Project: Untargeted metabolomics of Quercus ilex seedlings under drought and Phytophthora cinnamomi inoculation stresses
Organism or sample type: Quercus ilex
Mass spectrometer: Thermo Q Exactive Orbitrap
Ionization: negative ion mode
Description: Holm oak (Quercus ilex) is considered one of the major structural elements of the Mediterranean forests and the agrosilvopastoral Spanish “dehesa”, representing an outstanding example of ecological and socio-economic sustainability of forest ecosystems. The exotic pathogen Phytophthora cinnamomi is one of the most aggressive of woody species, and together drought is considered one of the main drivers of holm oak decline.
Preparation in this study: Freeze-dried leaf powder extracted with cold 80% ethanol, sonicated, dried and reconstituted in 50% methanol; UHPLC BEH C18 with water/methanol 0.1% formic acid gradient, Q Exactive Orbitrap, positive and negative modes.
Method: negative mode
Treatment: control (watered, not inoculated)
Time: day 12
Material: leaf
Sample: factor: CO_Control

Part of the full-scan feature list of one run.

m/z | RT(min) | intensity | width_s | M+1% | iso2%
555.244 | 8.66 | 1.9e6 | 3 | 34 | -
763.388 | 8.66 | 1.1e6 | 3 | 49 | 16
99.926 | 8.66 | 9.7e5 | 2 | - | -
110.976 | 8.67 | 5.0e6 | 12 | - | -
391.306 | 8.68 | 6.9e6 | 4 | 23 | 3
101.934 | 8.68 | 3.2e6 | 6 | - | -
535.276 | 8.68 | 1.1e6 | 3 | 36 | -
99.926 | 8.69 | 9.9e5 | 4 | - | -
827.444 | 8.70 | 1.5e6 | 3 | 52 | 14
112.982 | 8.71 | 4.0e6 | 8 | - | -
560.279 | 8.71 | 1.0e6 | 5 | - | -
557.260 | 8.71 | 9.9e5 | 7 | 35 | -
91.004 | 8.72 | 4.5e6 | 4 | - | -
112.982 | 8.72 | 3.5e6 | 5 | - | -
117.929 | 8.72 | 2.7e6 | 219 | - | -
579.303 | 8.72 | 1.1e6 | 3 | 35 | -
101.934 | 8.73 | 3.0e6 | 3 | - | -
575.271 | 8.73 | 1.6e6 | 3 | 29 | -
91.004 | 8.75 | 4.5e6 | 2 | - | -
511.254 | 8.75 | 2.3e6 | 3 | 30 | 7
937.181 | 8.75 | 3.4e6 | 3 | 46 | 18
549.328 | 8.75 | 1.1e6 | 3 | 28 | -
891.175 | 8.75 | 8.7e5 | 3 | 44 | -
645.274 | 8.76 | 2.7e6 | 3 | 31 | 8
110.976 | 8.78 | 5.1e6 | 9 | - | -
99.926 | 8.78 | 1.0e6 | 3 | - | -
243.160 | 8.79 | 1.1e6 | 3 | 15 | -
91.004 | 8.79 | 4.7e6 | 12 | - | -
89.024 | 8.79 | 1.4e6 | 4 | - | -
447.260 | 8.79 | 1.2e6 | 3 | 26 | -
194.082 | 8.80 | 1.8e6 | 3 | 14 | -
827.443 | 8.80 | 1.4e6 | 3 | 43 | -
308.075 | 8.80 | 7.9e5 | 3 | - | -
102.957 | 8.82 | 1.2e6 | 20 | - | -
575.271 | 8.82 | 9.2e5 | 3 | - | -
101.934 | 8.83 | 3.6e6 | 5 | - | -
549.255 | 8.84 | 2.9e6 | 3 | 31 | 6
389.291 | 8.85 | 2.3e6 | 5 | 21 | -
99.926 | 8.85 | 1.2e6 | 3 | - | -
89.024 | 8.85 | 1.5e6 | 99 | - | -
557.296 | 8.86 | 1.4e6 | 3 | 29 | -
695.401 | 8.86 | 1.4e6 | 3 | 45 | -
391.306 | 8.87 | 3.8e6 | 4 | 23 | -
112.982 | 8.87 | 3.5e6 | 10 | - | -
543.281 | 8.87 | 2.7e6 | 3 | 28 | -
827.444 | 8.88 | 2.4e6 | 3 | 47 | 16
456.219 | 8.88 | 1.9e6 | 3 | 21 | -
101.934 | 8.89 | 3.6e6 | 4 | - | -
459.202 | 8.89 | 7.9e5 | 3 | 34 | -
110.976 | 8.89 | 5.7e6 | 5 | - | -
112.990 | 8.90 | 3.3e6 | 242 | - | -
102.957 | 8.91 | 1.3e6 | 7 | - | -
445.244 | 8.91 | 4.4e6 | 3 | 22 | -
112.982 | 8.92 | 3.6e6 | 7 | - | -
573.255 | 8.92 | 8.5e5 | 4 | 31 | -
907.431 | 8.92 | 2.6e6 | 3 | 52 | -
112.989 | 8.92 | 2.3e6 | 16 | - | -
317.143 | 8.93 | 4.4e6 | 3 | 15 | 5
112.982 | 8.94 | 3.6e6 | 6 | - | -
395.244 | 8.94 | 9.5e5 | 3 | 26 | -
389.291 | 8.95 | 4.4e6 | 5 | 24 | -
543.281 | 8.95 | 3.0e6 | 3 | 28 | -
579.302 | 8.95 | 1.9e6 | 3 | 36 | -
335.223 | 8.96 | 1.4e6 | 3 | - | -
611.269 | 8.96 | 1.2e6 | 2 | 29 | -
457.278 | 8.97 | 1.7e6 | 3 | 25 | -
91.004 | 8.97 | 4.4e6 | 5 | - | -
893.431 | 8.97 | 2.5e6 | 3 | 47 | -
977.434 | 8.97 | 2.4e6 | 3 | 52 | 18
93.499 | 8.97 | 1.5e6 | 2 | - | -
831.431 | 8.97 | 1.1e6 | 3 | 48 | 36
927.405 | 8.98 | 1.9e6 | 3 | 59 | 24
269.122 | 8.98 | 1.8e6 | 7 | - | -
412.966 | 8.98 | 1.7e6 | 3 | 9 | -
961.418 | 8.98 | 8.0e5 | 3 | 58 | -
93.497 | 8.98 | 1.3e6 | 2 | - | -
331.249 | 8.99 | 9.7e5 | 3 | 20 | -
112.982 | 9.00 | 3.3e6 | 8 | - | -
99.926 | 9.00 | 8.8e5 | 2 | - | -
561.281 | 9.01 | 1.1e6 | 3 | 18 | -
101.934 | 9.02 | 3.1e6 | 5 | - | -
335.223 | 9.03 | 1.7e6 | 3 | 23 | -
110.976 | 9.03 | 5.6e6 | 6 | - | -
112.982 | 9.03 | 3.3e6 | 2 | - | -
907.431 | 9.03 | 2.3e6 | 3 | 49 | -
93.497 | 9.04 | 8.1e5 | 1 | - | -
154.974 | 9.05 | 5.2e6 | 14 | - | -
927.405 | 9.05 | 2.2e6 | 3 | 56 | 19
977.434 | 9.05 | 2.2e6 | 3 | 51 | 19
93.499 | 9.05 | 1.4e6 | 2 | - | -
693.385 | 9.05 | 1.2e6 | 3 | 46 | -
761.373 | 9.05 | 9.4e5 | 2 | 46 | -
913.390 | 9.05 | 8.0e5 | 3 | 60 | 27
166.994 | 9.06 | 7.7e6 | 14 | - | -
215.010 | 9.06 | 5.6e6 | 144 | - | -
893.431 | 9.06 | 2.2e6 | 3 | 48 | 17
93.497 | 9.06 | 1.3e6 | 3 | - | -
831.431 | 9.06 | 1.1e6 | 3 | 46 | 49
629.279 | 9.06 | 1.5e6 | 6 | - | -
280.898 | 9.06 | 9.2e5 | 108 | - | -
603.266 | 9.07 | 1.3e6 | 4 | 39 | -
627.263 | 9.07 | 5.2e6 | 3 | 31 | -
112.982 | 9.08 | 3.4e6 | 5 | - | -
513.231 | 9.08 | 8.3e5 | 3 | 25 | -
293.049 | 9.08 | 1.5e6 | 22 | 10 | -
513.268 | 9.08 | 1.2e6 | 3 | 24 | -
445.244 | 9.09 | 1.7e6 | 3 | 25 | -
99.926 | 9.11 | 9.5e5 | 6 | - | -
269.122 | 9.12 | 3.4e6 | 3 | 15 | 6
101.934 | 9.12 | 3.1e6 | 2 | - | -
679.406 | 9.12 | 1.4e6 | 3 | 50 | 14
747.396 | 9.12 | 1.2e6 | 3 | 46 | 11
763.388 | 9.12 | 2.9e6 | 3 | 43 | 10
112.982 | 9.14 | 3.9e6 | 6 | - | -
112.982 | 9.14 | 3.4e6 | 6 | - | -
99.926 | 9.15 | 1.0e6 | 3 | - | -
101.934 | 9.15 | 3.4e6 | 3 | - | -
693.385 | 9.15 | 1.5e6 | 3 | 44 | -
91.004 | 9.16 | 4.3e6 | 4 | 3 | -
309.207 | 9.16 | 1.2e6 | 4 | 21 | -
349.215 | 9.16 | 2.6e6 | 3 | 21 | 33
101.934 | 9.18 | 3.6e6 | 4 | - | -
102.957 | 9.18 | 1.5e6 | 11 | - | -
110.976 | 9.19 | 5.8e6 | 8 | - | -
91.004 | 9.19 | 4.8e6 | 8 | - | -
99.926 | 9.19 | 1.1e6 | 5 | - | -
763.388 | 9.21 | 3.0e6 | 3 | 46 | 13
184.916 | 9.21 | 1.2e6 | 77 | - | -
781.347 | 9.22 | 8.5e5 | 3 | 53 | 22
825.464 | 9.23 | 5.1e6 | 3 | 46 | 13
239.067 | 9.23 | 1.8e6 | 3 | 11 | -
893.451 | 9.23 | 1.5e6 | 3 | 52 | 18
112.981 | 9.24 | 3.8e6 | 2 | - | -
101.934 | 9.24 | 3.3e6 | 1 | - | -
101.934 | 9.25 | 3.8e6 | 4 | - | -
233.155 | 9.26 | 2.1e6 | 3 | 19 | -
99.926 | 9.26 | 1.0e6 | 2 | - | -
112.982 | 9.28 | 3.0e6 | 4 | - | -
269.131 | 9.29 | 4.8e6 | 3 | 15 | -
112.982 | 9.29 | 3.4e6 | 7 | - | -
91.004 | 9.31 | 3.8e6 | 1 | - | -
112.982 | 9.33 | 3.7e6 | 3 | - | -
110.976 | 9.33 | 5.7e6 | 9 | - | -
112.982 | 9.34 | 3.9e6 | 1 | - | -
101.934 | 9.34 | 3.8e6 | 3 | - | -
387.286 | 9.35 | 1.3e6 | 3 | 24 | -
91.004 | 9.35 | 4.3e6 | 3 | - | -
561.291 | 9.36 | 6.4e6 | 4 | 33 | 7
629.279 | 9.36 | 1.6e6 | 3 | 30 | 7
341.269 | 9.37 | 1.0e6 | 10 | 23 | -
487.343 | 9.37 | 5.1e6 | 3 | 31 | 7
101.934 | 9.37 | 3.2e6 | 1 | - | -
266.919 | 9.37 | 2.8e6 | 79 | - | -
623.317 | 9.37 | 1.1e6 | 3 | 39 | -
533.348 | 9.38 | 5.5e6 | 3 | 35 | 8
555.330 | 9.38 | 2.3e6 | 3 | 38 | 8
427.233 | 9.38 | 1.1e6 | 3 | 26 | -
91.004 | 9.40 | 4.0e6 | 3 | - | -
283.137 | 9.40 | 2.1e6 | 3 | 14 | -
825.464 | 9.42 | 7.8e6 | 3 | 50 | 15
893.451 | 9.42 | 2.7e6 | 3 | 42 | 15
112.982 | 9.45 | 3.9e6 | 5 | - | -
78.959 | 9.45 | 2.1e6 | 34 | - | -
101.934 | 9.48 | 3.7e6 | 3 | - | -
151.040 | 9.48 | 1.4e6 | 16 | - | -
277.144 | 9.49 | 8.5e5 | 3 | 20 | -
112.982 | 9.49 | 3.3e6 | 6 | - | -
91.004 | 9.50 | 4.1e6 | 6 | - | -
99.926 | 9.50 | 1.2e6 | 10 | - | -
91.004 | 9.53 | 3.4e6 | 3 | - | -
99.926 | 9.54 | 1.0e6 | 2 | - | -
112.982 | 9.55 | 3.9e6 | 10 | - | -
101.934 | 9.56 | 3.6e6 | 3 | - | -
91.004 | 9.58 | 4.1e6 | 2 | - | -
313.238 | 9.61 | 1.9e6 | 2 | 18 | -
422.327 | 9.61 | 3.1e6 | 3 | 26 | 5
297.153 | 9.62 | 7.3e6 | 3 | 18 | 2
91.004 | 9.62 | 4.6e6 | 6 | - | -
221.155 | 9.62 | 2.1e6 | 3 | 17 | -
259.043 | 9.64 | 8.7e5 | 3 | - | -
269.131 | 9.65 | 1.2e6 | 3 | 17 | -
291.197 | 9.66 | 8.4e5 | 3 | 21 | -
99.926 | 9.69 | 1.1e6 | 10 | - | -
361.199 | 9.71 | 2.9e6 | 3 | 23 | -
429.187 | 9.71 | 1.4e6 | 3 | 17 | -
91.004 | 9.71 | 4.1e6 | 4 | - | -
198.932 | 9.73 | 9.6e5 | 157 | - | -
471.348 | 9.75 | 9.4e5 | 3 | 34 | -
112.982 | 9.75 | 3.5e6 | 10 | - | -
151.040 | 9.78 | 1.3e6 | 48 | - | -
101.934 | 9.79 | 3.9e6 | 2 | - | -
250.145 | 9.79 | 5.4e6 | 2 | 16 | -
669.349 | 9.79 | 1.7e6 | 4 | 43 | 15
101.934 | 9.80 | 4.1e6 | 4 | - | -
102.957 | 9.80 | 1.6e6 | 33 | - | -
114.990 | 9.81 | 2.3e6 | 36 | - | -
365.140 | 9.82 | 1.4e6 | 5 | - | -
91.004 | 9.83 | 4.1e6 | 8 | - | -
132.923 | 9.83 | 7.8e5 | 188 | - | -
112.982 | 9.88 | 4.4e6 | 14 | - | -
